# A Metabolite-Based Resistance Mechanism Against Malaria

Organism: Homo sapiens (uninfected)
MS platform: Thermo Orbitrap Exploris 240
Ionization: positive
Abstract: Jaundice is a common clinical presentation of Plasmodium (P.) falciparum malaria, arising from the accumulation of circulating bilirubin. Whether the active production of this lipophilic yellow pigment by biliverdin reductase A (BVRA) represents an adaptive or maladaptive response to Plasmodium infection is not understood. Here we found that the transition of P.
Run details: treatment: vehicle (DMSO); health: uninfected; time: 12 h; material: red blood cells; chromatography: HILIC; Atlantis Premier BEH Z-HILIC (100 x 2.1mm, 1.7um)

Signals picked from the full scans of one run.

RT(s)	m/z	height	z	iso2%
908	838.1622	5.7e4	-	-
909	125.9860	3.1e5	-	-
909	893.5867	8.7e4	-	-
909	757.0497	8.5e4	-	-
909	723.4787	6.9e4	-	-
909	796.0518	5.5e4	-	-
909	846.5495	5.4e4	-	-
909	757.0001	5.3e4	-	-
909	757.6011	5.3e4	-	-
909	893.8780	4.8e4	-	-
910	891.8206	8.1e4	-	-
910	841.8336	6.9e4	-	-
910	840.3869	6.8e4	-	-
910	892.3518	6.3e4	-	-
911	800.0497	8.4e4	-	-
911	845.9407	7.2e4	-	-
911	846.0640	4.6e4	-	-
911	896.6432	1.1e5	-	-
911	894.1718	9.5e4	-	-
911	802.1018	8.3e4	-	-
911	802.3136	6.7e4	-	-
911	842.4975	6.6e4	-	-
911	798.8445	5.5e4	-	-
911	891.9391	5.5e4	-	-
911	805.6319	5.2e4	-	-
911	891.4112	4.7e4	-	-
912	843.0540	6.9e4	-	-
912	842.3868	6.2e4	2	-
912	795.9980	5.8e4	-	-
913	794.8406	9.2e4	-	-
913	846.6070	8.3e4	3	-
913	796.1040	6.9e4	-	-
913	897.9962	6.2e4	-	-
913	845.1101	5.9e4	-	-
914	723.1922	1.1e5	-	-
914	841.9993	8.6e4	-	-
914	802.3647	6.5e4	-	-
915	422.0354	1.9e5	-	-
915	892.1749	9.3e4	-	-
915	611.0253	7.0e4	-	-
915	838.7198	6.7e4	3	-
915	762.0978	5.0e4	-	-
916	405.0088	5.2e5	1	-
916	589.0433	2.7e5	1	-
916	798.6313	8.1e4	-	-
916	839.4437	7.2e4	-	-
916	567.0615	6.7e4	-	-
916	844.8861	5.9e4	-	-
916	849.0537	5.9e4	-	-
916	839.2782	4.9e4	-	-
916	605.0185	4.9e4	-	-
917	842.7777	1.3e5	-	-
917	759.7011	1.3e5	-	-
917	844.8325	8.2e4	-	-
917	857.9695	7.4e4	-	-
917	850.2770	6.6e4	-	-
917	800.3146	6.6e4	-	-
917	882.6310	6.5e4	-	-
917	837.2743	4.7e4	-	-
918	889.7650	1.0e5	-	-
918	846.9967	7.9e4	-	-
918	802.0466	6.7e4	-	-
918	837.9998	5.7e4	-	-
918	889.5265	5.2e4	-	-
918	886.5854	4.7e4	-	-
919	796.2104	1.2e5	-	-
919	796.4215	1.0e5	-	-
919	893.6454	9.6e4	-	-
919	794.7870	8.3e4	-	-
919	802.2076	7.7e4	-	-
919	797.9978	7.4e4	-	-
919	894.7018	7.3e4	-	-
919	795.5758	7.3e4	-	-
919	797.8429	5.6e4	-	-
919	888.6440	5.6e4	-	-
919	162.9671	5.2e4	-	-
920	892.4113	5.5e4	-	-
920	803.3677	5.1e4	-	-
921	842.6102	9.9e4	-	-
921	723.5257	9.7e4	-	-
921	894.4677	6.8e4	-	-
921	892.6455	5.6e4	-	-
922	844.9438	1.1e5	-	-
922	842.6669	1.0e5	3	-
922	797.8952	9.6e4	-	-
922	891.7633	9.3e4	-	-
922	844.4961	8.6e4	-	-
922	758.7496	7.4e4	-	-
922	714.5581	7.2e4	-	-
922	894.4085	7.0e4	-	-
922	888.2323	6.3e4	-	-
922	892.8204	5.5e4	-	-
923	801.4716	9.1e4	-	-
923	892.5281	9.1e4	-	-
923	802.1556	8.4e4	-	-
923	889.8222	7.6e4	-	-
923	802.4186	7.4e4	-	-
923	839.3326	6.5e4	-	-
923	846.1646	1.2e5	-	-
923	759.1517	1.1e5	-	-
923	842.2773	1.1e5	-	-
923	757.6016	1.0e5	-	-
923	832.3417	9.4e4	-	-
923	893.7638	8.0e4	-	-
923	895.3454	6.7e4	-	-
923	858.0675	5.5e4	-	-
923	151.0350	5.0e4	-	-
924	721.2396	1.4e5	-	-
924	797.5275	8.1e4	-	-
924	800.4724	7.2e4	-	-
924	760.4002	5.6e4	-	-
924	847.1076	5.5e4	-	-
924	797.5801	5.2e4	-	-
924	898.8208	4.7e4	-	-
925	891.9398	1.0e5	-	-
925	756.3986	9.8e4	-	-
925	842.1656	8.1e4	-	-
925	892.5870	7.7e4	-	-
925	893.7046	7.1e4	-	-
925	780.0643	6.6e4	-	-
925	805.1544	5.3e4	-	-
925	894.5242	5.3e4	-	-
925	760.1991	4.7e4	-	-
926	758.4998	9.8e4	-	-
926	796.2629	9.6e4	-	-
926	800.2083	7.0e4	-	-
926	838.6651	6.3e4	-	-
927	723.2396	1.6e5	-	-
927	845.1081	9.9e4	-	-
927	887.9987	8.2e4	-	-
927	894.3493	8.0e4	-	-
927	848.4440	7.5e4	-	-
927	891.3499	6.5e4	-	-
927	795.0002	5.5e4	-	-
928	850.5568	1.0e5	-	-
928	846.9411	9.7e4	-	-
928	802.3132	8.9e4	-	-
928	889.8798	8.5e4	-	-
928	846.2706	6.6e4	-	-
928	842.0556	6.2e4	2	-
928	889.7030	5.2e4	-	-
928	80.0493	5.0e4	-	-
929	723.0958	1.2e5	-	-
929	891.8216	1.0e5	-	-
929	799.7891	7.5e4	-	-
929	798.6853	7.5e4	-	-
929	893.8180	7.3e4	-	-
930	799.8924	1.1e5	-	-
930	721.0962	9.1e4	-	-
930	841.8896	8.1e4	-	-
930	840.6656	7.5e4	-	-
930	849.1647	7.1e4	-	-
930	848.3277	6.0e4	-	-
931	894.2325	1.1e5	-	-
931	802.4719	1.1e5	-	-
931	892.8800	8.7e4	-	-
931	892.3508	7.0e4	-	-
931	888.1716	5.0e4	-	-
931	250.1773	4.9e4	-	-
932	723.4787	1.3e5	-	-
932	842.8886	1.0e5	-	-
932	842.6093	9.0e4	-	-
932	847.8852	5.9e4	-	-
932	887.2305	5.6e4	-	-
932	140.9955	5.5e4	-	-
933	759.6520	2.5e5	-	-
933	797.4746	1.3e5	-	-
933	758.7503	1.2e5	-	-
933	838.9420	9.0e4	-	-
933	848.1091	8.2e4	-	-
933	798.0512	8.1e4	-	-
933	891.9986	7.8e4	-	-
933	832.4140	7.5e4	-	-
933	796.1036	7.4e4	-	-
933	182.9848	7.2e4	-	-
933	897.3447	4.8e4	-	-
934	846.4401	7.7e4	3	-
934	802.6268	6.6e4	-	-
934	794.8406	5.7e4	-	-
935	167.0125	4.1e5	-	-
935	799.6851	2.0e5	-	-
935	844.6084	1.9e5	-	-
935	796.3687	1.2e5	-	-
935	845.8308	1.1e5	-	-
935	850.2792	1.0e5	-	-
935	845.8886	8.7e4	-	-
935	794.6820	7.2e4	-	-
935	273.2533	4.9e4	-	-
935	799.9447	1.0e5	-	-
935	838.8875	9.9e4	-	-
935	844.1096	9.7e4	-	-
935	723.4308	9.1e4	-	-
935	797.5792	7.7e4	-	-
935	802.1007	7.6e4	-	-
935	848.1628	7.1e4	-	-
935	794.8938	6.6e4	-	-
935	847.7745	6.2e4	-	-
935	850.2193	5.6e4	-	-
935	839.4974	5.4e4	-	-
936	796.8419	2.8e5	-	-
936	796.7894	1.5e5	-	-
936	721.3357	1.3e5	-	-
936	892.3521	1.1e5	-	-
936	888.0548	1.0e5	-	-
936	896.4666	8.8e4	-	-
936	795.2084	8.5e4	-	-
936	846.8864	8.3e4	-	-
936	896.3460	8.1e4	-	-
936	69.0446	7.9e4	-	-
936	795.4718	7.8e4	-	-
936	797.9473	7.7e4	-	-
936	173.0781	5.7e4	-	-
936	794.1559	5.6e4	-	-
936	114.0547	4.7e4	-	-
937	845.6637	8.7e4	-	-
937	798.8427	8.0e4	-	-
937	760.2492	7.1e4	-	-
937	309.2267	5.7e4	-	-
938	842.5540	1.6e5	-	-
938	892.9402	1.2e5	-	-
938	794.7347	1.1e5	-	-
938	895.5271	7.6e4	-	-
939	799.6329	1.6e5	-	-
939	838.9988	1.4e5	-	-
939	842.1658	1.3e5	-	-
939	758.6494	7.7e4	-	-
940	891.5880	9.5e4	-	-
940	794.9449	8.9e4	-	-
940	758.5998	8.3e4	-	-
940	838.1650	6.2e4	-	-
941	68.1291	2.6e5	-	-
941	799.0530	2.2e5	-	-
941	892.2932	1.8e5	-	-
941	802.3669	1.1e5	-	-
941	840.9427	1.1e5	-	-
941	832.2711	1.0e5	-	-
941	887.1715	8.0e4	-	-
941	847.4432	5.6e4	-	-
942	840.1645	1.7e5	-	-
942	798.3682	1.6e5	-	-
942	888.1136	1.2e5	-	-
942	487.2126	1.2e5	-	-
942	657.1223	9.0e4	-	-
943	796.2092	1.9e5	-	-
943	840.2223	1.8e5	-	-
943	723.1447	1.5e5	-	-
943	798.3148	1.4e5	-	-
943	843.1098	1.4e5	-	-
943	759.9018	1.3e5	-	-
943	846.7183	1.3e5	-	-
943	844.8873	1.1e5	-	-
943	802.5240	1.0e5	-	-
943	891.4687	9.1e4	-	-
943	800.5265	8.3e4	-	-
944	894.1125	2.1e5	-	-
944	893.4707	2.0e5	-	-
944	894.1729	1.9e5	-	-
944	800.3165	1.7e5	-	-
944	891.6450	1.6e5	-	-
944	896.3704	1.5e5	-	-
944	844.0563	1.3e5	3	-
944	758.5010	1.2e5	-	-
944	798.0516	1.2e5	-	-
944	844.2212	1.1e5	-	-
944	844.1650	1.0e5	-	-
944	799.9976	1.0e5	-	-
945	891.7630	2.2e5	-	-
945	892.1745	1.7e5	-	-
945	794.7859	1.6e5	-	-
945	842.9437	1.5e5	-	-
945	832.4169	1.4e5	-	-
945	759.1512	1.4e5	-	-
945	758.5509	1.3e5	-	-
945	797.7889	1.2e5	-	-
945	889.7043	1.2e5	-	-
945	891.9383	1.1e5	-	-
945	838.6661	1.1e5	-	-
945	802.1039	9.5e4	-	-
946	757.2005	4.5e5	-	-
946	759.6020	3.8e5	1	-
946	843.4445	3.2e5	-	-
946	844.6653	2.4e5	-	-
946	723.2400	2.4e5	-	-
946	780.0644	1.8e5	-	-
946	850.3915	1.8e5	-	-
946	846.6074	1.5e5	-	-
946	893.9366	1.4e5	-	-
946	896.1375	1.1e5	2	-
946	842.3330	1.0e5	-	-
946	758.2503	1.0e5	-	-
946	845.7733	8.4e4	-	-
947	891.1179	4.7e5	-	-
947	779.3348	3.9e5	-	-
947	890.4696	3.9e5	-	-
947	840.4999	3.7e5	-	-
947	757.4512	3.5e5	-	-
947	842.6663	2.6e5	-	-
947	723.3353	2.6e5	-	-
947	891.8229	2.2e5	-	-
947	796.1560	2.1e5	-	-
947	669.0777	1.8e5	-	-
947	889.9389	1.8e5	-	-
947	839.0533	1.6e5	-	-
947	175.1186	1.2e5	-	-
947	886.4060	1.1e5	-	-
947	846.9976	1.1e5	-	-
947	799.8931	1.1e5	-	-
947	799.7902	1.1e5	-	-
947	133.0969	7.0e4	-	-
947	779.8818	5.1e5	-	-
947	799.1586	5.1e5	-	-
947	68.2406	3.5e5	-	-
947	228.1954	3.3e5	-	-
947	893.1170	3.3e5	-	-
947	723.4305	3.2e5	-	-
947	714.4741	3.1e5	3	-
947	889.7615	3.0e5	-	-
947	838.7198	3.0e5	-	-
947	670.0758	2.7e5	1	-
947	721.2392	2.5e5	-	-
947	721.2873	2.4e5	-	-
947	721.1923	2.4e5	-	-
947	838.8299	2.4e5	-	-
947	666.0695	2.2e5	-	-
947	892.4699	1.8e5	-	-
947	723.5266	1.5e5	-	-
947	838.7774	1.5e5	-	-
947	632.1315	1.4e5	-	-
947	68.3509	1.4e5	-	-
947	838.2193	1.3e5	-	-
947	838.1061	1.3e5	-	-
947	798.7901	1.3e5	-	-
947	651.1046	1.2e5	-	-
947	858.0709	1.0e5	-	-
948	759.4519	5.2e5	-	-
948	759.3015	4.6e5	-	-
948	798.3686	3.1e5	-	-
948	723.2876	3.1e5	-	-
948	840.3868	2.7e5	3	-
948	893.5296	2.6e5	-	-
948	184.0730	2.6e5	-	-
948	170.1173	2.6e5	-	-
948	308.0907	2.4e5	-	-
948	846.1643	2.2e5	-	-
948	893.5883	2.1e5	-	-
948	838.8851	2.1e5	-	-
948	797.5801	2.0e5	-	-
948	798.6324	1.8e5	-	-
948	842.5552	1.7e5	-	-
948	893.6468	1.7e5	-	-
948	188.1278	1.7e5	-	-
948	896.2907	1.6e5	-	-
948	896.7622	1.5e5	-	-
948	146.1649	1.4e5	-	-
948	846.0634	1.4e5	-	-
948	850.2247	1.3e5	-	-
948	845.9644	1.3e5	-	-
948	755.1471	1.3e5	-	-
948	714.9755	1.1e5	-	-
948	892.7610	1.1e5	-	-
948	845.8628	9.9e4	-	-
948	886.5239	9.9e4	-	-
948	287.0803	9.7e4	-	-
949	759.2513	5.2e5	-	-
949	857.1676	4.6e5	2	-
949	857.8690	4.1e5	-	-
949	796.7897	3.1e5	-	-
949	714.5580	2.7e5	3	-
949	857.9698	2.5e5	-	-
949	841.7792	2.5e5	-	-
949	714.6416	2.1e5	-	-
949	890.3515	2.1e5	-	-
949	842.8321	2.1e5	2	-
949	838.9991	2.0e5	-	-
949	757.6500	1.9e5	-	-
949	802.4683	1.9e5	-	-
949	896.2138	1.8e5	-	-
949	892.3520	1.7e5	-	-
949	721.0479	1.6e5	3	-
949	846.8298	1.5e5	-	-
949	802.4185	1.5e5	-	-
949	797.9483	1.5e5	-	-
949	756.6507	1.4e5	-	-
949	800.3674	1.1e5	-	-
949	888.2922	1.1e5	-	-
949	798.7366	1.0e5	-	-
950	893.2345	5.1e5	-	-
950	340.0803	3.9e5	-	-
950	892.9996	3.1e5	-	-
950	840.9995	3.0e5	-	-
950	844.0006	2.4e5	-	-
950	759.1505	2.3e5	1	-
950	891.2950	2.0e5	1	-
950	779.9730	2.0e5	-	-
950	757.7009	1.6e5	-	-
950	757.6014	1.5e5	-	-
950	840.6099	1.5e5	-	-
950	844.6084	1.5e5	-	-
950	800.4710	1.4e5	-	-
950	759.7521	1.3e5	-	-
